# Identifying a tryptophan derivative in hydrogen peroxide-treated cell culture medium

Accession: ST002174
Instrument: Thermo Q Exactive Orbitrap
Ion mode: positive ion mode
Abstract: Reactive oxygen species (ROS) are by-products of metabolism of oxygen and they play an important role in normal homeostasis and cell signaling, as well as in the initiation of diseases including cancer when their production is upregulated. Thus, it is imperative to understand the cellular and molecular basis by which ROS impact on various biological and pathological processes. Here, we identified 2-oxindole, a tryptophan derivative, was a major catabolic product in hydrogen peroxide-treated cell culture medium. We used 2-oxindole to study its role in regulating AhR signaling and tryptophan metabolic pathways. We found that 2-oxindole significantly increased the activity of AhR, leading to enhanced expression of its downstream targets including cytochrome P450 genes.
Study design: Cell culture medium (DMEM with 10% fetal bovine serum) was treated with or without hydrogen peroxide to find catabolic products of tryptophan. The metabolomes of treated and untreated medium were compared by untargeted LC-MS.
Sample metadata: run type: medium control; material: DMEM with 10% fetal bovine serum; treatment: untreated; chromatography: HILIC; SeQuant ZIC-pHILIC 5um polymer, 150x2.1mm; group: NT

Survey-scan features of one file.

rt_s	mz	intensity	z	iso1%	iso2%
441	461.6221	3.1e4	-	-	-
441	456.8810	3.0e4	-	-	-
443	86.0821	3.6e5	-	-	-
443	134.1081	1.4e5	-	-	-
443	92.1269	8.0e4	-	-	-
443	91.1136	6.8e4	-	-	-
443	87.1088	3.9e4	-	-	-
443	163.0860	3.3e4	-	-	-
443	174.0544	3.0e4	-	-	-
443	353.4291	2.9e4	-	-	-
443	145.0136	2.9e4	-	-	-
443	149.0817	2.8e4	-	-	-
443	247.0469	2.7e4	-	-	-
443	226.1930	2.6e4	-	-	-
444	86.1110	2.8e5	1	6	-
444	212.0371	1.5e5	-	-	-
444	252.1009	5.2e4	-	-	-
444	213.0931	5.1e4	-	-	-
444	135.1028	4.6e4	-	-	-
444	132.5236	4.0e4	-	-	-
444	904.7739	3.4e4	-	-	-
444	146.0809	3.2e4	-	-	-
444	133.1823	3.1e4	-	-	-
444	328.0861	3.0e4	-	-	-
444	279.2509	3.0e4	-	-	-
444	378.9041	2.8e4	-	-	-
444	129.1384	2.7e4	-	-	-
444	87.1031	2.6e4	-	-	-
445	212.1496	1.6e5	-	-	-
445	132.1851	1.4e5	-	-	-
445	92.1265	7.6e4	-	-	-
445	146.0595	7.1e4	-	-	-
445	128.0713	6.2e4	-	-	-
445	215.0935	4.8e4	-	-	-
445	131.6817	4.3e4	-	-	-
445	260.0997	4.1e4	-	-	-
445	514.3106	3.7e4	-	-	-
445	137.1122	3.3e4	-	-	-
445	88.1036	3.0e4	-	-	-
445	334.0914	3.0e4	-	-	-
